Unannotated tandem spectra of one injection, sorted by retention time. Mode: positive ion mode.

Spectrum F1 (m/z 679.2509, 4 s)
peakList <- data.frame(MZ = c(365.1363, 337.1045, 366.1403, 338.1083, 367.1460, 622.0284),
  abundance = c(100, 44, 26, 7, 5, 2))

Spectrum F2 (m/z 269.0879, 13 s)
peakList <- data.frame(MZ = c(220.9820, 192.9870, 164.9915, 221.9823, 202.9706, 222.9831, 174.9750, 146.9824, 156.9651, 193.9907, 184.9607, 219.9813, 191.9911, 128.9709),
  abundance = c(100, 59, 46, 26, 25, 12, 12, 11, 11, 8, 8, 8, 7, 7))

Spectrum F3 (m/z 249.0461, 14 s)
peakList <- data.frame(MZ = c(147.0140, 119.0184, 173.0309, 161.0291, 129.0029, 143.0197, 131.0184, 101.0073, 155.0204, 149.0272, 137.0297, 171.0135, 144.0200, 159.0128),
  abundance = c(100, 72, 57, 54, 48, 46, 44, 36, 33, 23, 22, 17, 13, 11))

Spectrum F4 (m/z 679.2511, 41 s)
peakList <- data.frame(MZ = c(365.1377, 337.1051, 366.1407, 338.1072, 367.1428),
  abundance = c(100, 59, 27, 12, 2))

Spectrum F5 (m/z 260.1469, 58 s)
peakList <- data.frame(MZ = c(171.0859, 217.0764, 180.0916, 118.0460, 199.0647, 144.0625, 127.0520, 162.0820, 235.0878, 125.0956, 151.0686, 173.0510, 109.0398, 191.0608),
  abundance = c(100, 39, 34, 23, 23, 21, 20, 16, 9, 9, 7, 6, 6, 6))

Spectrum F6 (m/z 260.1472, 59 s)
peakList <- data.frame(MZ = c(171.0866, 217.0764, 180.0918, 118.0465, 199.0662, 144.0624, 162.0836, 127.0536, 235.0871, 151.0741, 143.1047, 107.0858, 191.0583, 173.0458),
  abundance = c(100, 64, 53, 31, 24, 17, 15, 14, 13, 12, 9, 9, 9, 9))

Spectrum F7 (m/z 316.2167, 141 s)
peakList <- data.frame(MZ = c(149.0612, 105.0342, 102.0920, 150.0649, 123.1177, 259.1198, 197.0844, 316.2169, 115.0384, 106.0379, 194.0587, 81.0687, 84.0801, 128.1069),
  abundance = c(100, 29, 16, 11, 9, 7, 3, 3, 3, 2, 2, 2, 2, 2))

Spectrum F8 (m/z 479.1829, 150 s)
peakList <- data.frame(MZ = c(197.0840, 185.0837, 209.0839, 167.0733, 194.0617, 251.1294, 227.0943, 263.0965, 178.0650, 153.0580, 251.0965, 195.0681, 281.1069, 182.0588),
  abundance = c(100, 92, 88, 80, 69, 60, 56, 37, 31, 30, 28, 26, 23, 18))

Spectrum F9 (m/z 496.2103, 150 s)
peakList <- data.frame(MZ = c(185.0839, 153.0565, 186.0889, 194.0584, 227.0961, 154.0645, 259.0685, 197.0843, 209.0830, 268.0751, 403.0967, 170.0559, 232.0645, 125.0627),
  abundance = c(100, 20, 10, 9, 9, 9, 9, 8, 7, 5, 5, 5, 5, 4))

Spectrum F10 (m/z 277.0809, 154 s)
peakList <- data.frame(MZ = c(124.0887, 204.0475, 108.0456, 156.0140, 92.0503, 213.1179, 186.0362, 95.0609, 205.0489, 122.0721, 125.0712, 110.0609, 123.0823, 157.0183),
  abundance = c(100, 70, 56, 42, 28, 18, 14, 7, 5, 5, 5, 5, 4, 3))

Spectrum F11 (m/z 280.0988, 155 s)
peakList <- data.frame(MZ = c(124.0886, 204.0475, 108.0455, 156.0141, 92.0502, 213.1176, 186.0368, 125.0914, 122.0730, 110.0612, 205.0499, 109.0488, 95.0610, 157.0170),
  abundance = c(100, 61, 54, 48, 28, 23, 14, 9, 8, 6, 6, 5, 4, 4))

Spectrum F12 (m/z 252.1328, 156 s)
peakList <- data.frame(MZ = c(252.1334, 123.1209, 102.0921, 116.1097, 175.0746, 149.0155, 201.0953, 121.0697),
  abundance = c(100, 71, 65, 64, 38, 36, 35, 33))

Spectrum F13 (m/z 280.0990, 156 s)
peakList <- data.frame(MZ = c(124.0887, 204.0476, 108.0457, 156.0143, 92.0502, 213.1177, 186.0368, 125.0915, 122.0727, 110.0612, 205.0501, 125.0758, 93.0556, 95.0608),
  abundance = c(100, 63, 58, 48, 34, 21, 13, 8, 7, 7, 6, 5, 5, 4))

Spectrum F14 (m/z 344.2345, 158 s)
peakList <- data.frame(MZ = c(105.0347, 163.0782, 89.0612, 133.0874, 164.0819, 177.1143, 106.0369, 229.0811),
  abundance = c(100, 90, 34, 33, 13, 6, 5, 5))

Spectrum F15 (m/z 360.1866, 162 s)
peakList <- data.frame(MZ = c(303.1468, 163.0799, 105.0336, 164.0784),
  abundance = c(100, 40, 25, 8))

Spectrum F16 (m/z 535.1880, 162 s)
peakList <- data.frame(MZ = c(535.1895, 337.1125, 279.1260, 281.1436, 520.1695, 223.0979, 338.1154, 251.1280, 261.1192, 181.0589, 283.1242, 385.0958, 325.1214, 283.1563),
  abundance = c(100, 42, 13, 11, 9, 8, 8, 7, 6, 6, 6, 5, 5, 5))

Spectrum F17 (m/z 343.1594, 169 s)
peakList <- data.frame(MZ = c(163.0795, 105.0348, 139.0548, 341.1802, 164.0828, 181.0505, 106.0406, 149.0618, 121.0417, 153.0652, 189.0475),
  abundance = c(100, 98, 18, 15, 15, 9, 8, 7, 7, 6, 6))

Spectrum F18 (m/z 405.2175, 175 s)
peakList <- data.frame(MZ = c(347.1753, 405.2173, 348.1774, 149.0635, 105.0330, 225.1156, 315.1250),
  abundance = c(100, 74, 18, 17, 9, 6, 5))

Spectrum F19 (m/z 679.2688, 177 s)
peakList <- data.frame(MZ = c(365.1442, 337.1122, 366.1463, 338.1151, 367.1547, 181.0528, 367.1917, 243.1086, 339.1508),
  abundance = c(100, 47, 25, 8, 2, 2, 2, 2, 1))

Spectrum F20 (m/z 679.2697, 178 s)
peakList <- data.frame(MZ = c(365.1440, 337.1137, 366.1473, 338.1163, 181.0544, 339.1150, 367.1508, 521.1375, 367.2165),
  abundance = c(100, 47, 26, 11, 3, 3, 3, 2, 2))

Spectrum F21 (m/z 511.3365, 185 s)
peakList <- data.frame(MZ = c(267.1639, 265.1476, 268.1676, 267.1248, 266.1553, 151.0456, 235.0925, 217.0812, 283.1589, 233.0784, 509.2659, 269.1768, 207.1058, 307.1627),
  abundance = c(100, 26, 17, 7, 6, 5, 5, 4, 4, 4, 4, 3, 3, 3))

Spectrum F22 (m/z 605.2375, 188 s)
peakList <- data.frame(MZ = c(605.2363, 249.1187, 365.1485, 495.1660, 250.1215, 337.1143, 590.2150, 291.1291, 219.1075, 329.1123, 415.1460, 397.1382, 251.1263, 320.1115),
  abundance = c(100, 11, 5, 4, 3, 2, 1, 1, 1, 1, 1, 1, 1, 1))

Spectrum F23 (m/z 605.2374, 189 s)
peakList <- data.frame(MZ = c(605.2380, 291.1295, 249.1200, 365.1477, 337.1152, 250.1218, 251.1222, 495.1674, 445.1955, 167.0757, 590.2100, 415.1469, 397.1310, 293.1414),
  abundance = c(100, 9, 7, 6, 4, 3, 2, 2, 2, 2, 2, 2, 1, 1))

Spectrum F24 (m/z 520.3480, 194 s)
peakList <- data.frame(MZ = c(133.0899, 89.0618, 177.1162, 337.1164, 221.1442, 134.0923, 503.3104, 267.1631, 293.1460, 307.1616, 219.1117, 123.0457, 281.1420, 131.0738),
  abundance = c(100, 65, 47, 18, 17, 16, 14, 11, 9, 8, 8, 7, 7, 7))

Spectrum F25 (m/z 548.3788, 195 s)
peakList <- data.frame(MZ = c(337.1139, 338.1178, 233.0852, 133.0901, 291.1239, 307.1593, 339.1183, 265.0816, 267.1640, 293.1460, 89.0616, 323.1527, 548.3849, 265.1460),
  abundance = c(100, 18, 13, 7, 6, 6, 4, 4, 4, 4, 3, 3, 3, 3))

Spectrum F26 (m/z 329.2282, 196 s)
peakList <- data.frame(MZ = c(149.0637, 105.0354, 155.1091, 237.0993, 139.0536, 175.1245, 211.0815, 329.2268, 219.0872, 137.0625, 209.1040, 95.0869, 327.2009, 249.1010),
  abundance = c(100, 29, 28, 26, 22, 17, 17, 15, 12, 10, 9, 8, 6, 6))

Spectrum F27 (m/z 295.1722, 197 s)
peakList <- data.frame(MZ = c(139.0541, 121.0427, 295.1736, 140.0565, 139.1142, 95.0884, 122.0447, 293.1471, 248.1742, 93.0473, 157.1261, 95.0631, 81.0713, 181.0553),
  abundance = c(100, 23, 20, 8, 4, 3, 3, 3, 2, 2, 2, 2, 2, 2))

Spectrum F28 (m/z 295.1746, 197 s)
peakList <- data.frame(MZ = c(139.0540, 121.0431, 295.1740, 140.0566, 139.1156, 293.1520, 93.0728, 151.0415, 95.0869, 93.0461, 95.0630, 197.0197, 97.0673, 271.1363),
  abundance = c(100, 23, 15, 4, 4, 3, 3, 2, 2, 2, 2, 2, 2, 2))

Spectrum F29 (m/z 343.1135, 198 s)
peakList <- data.frame(MZ = c(181.0551, 163.0814, 105.0359, 140.0500, 182.0585, 153.0588, 171.0703, 106.0390, 155.0730, 341.2059, 164.0812, 125.0622, 109.0322, 199.0670),
  abundance = c(100, 27, 22, 13, 12, 9, 4, 4, 3, 3, 3, 3, 3, 2))

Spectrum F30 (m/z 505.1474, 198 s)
peakList <- data.frame(MZ = c(505.1491, 181.0557, 265.1506, 267.1638, 162.0327, 337.1166, 237.1014, 220.0419, 261.1193, 365.0948, 291.0530, 177.1687, 219.0181, 105.0345),
  abundance = c(100, 25, 19, 17, 9, 7, 6, 5, 5, 5, 4, 4, 4, 4))

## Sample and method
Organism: Homo sapiens
Instrument: maXis
Preparation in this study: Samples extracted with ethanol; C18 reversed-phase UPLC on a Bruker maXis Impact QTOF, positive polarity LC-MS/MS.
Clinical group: healthy late preterm infant
Method: C18 RP-UPLC maXis Impact positive mode
Material: skin swab
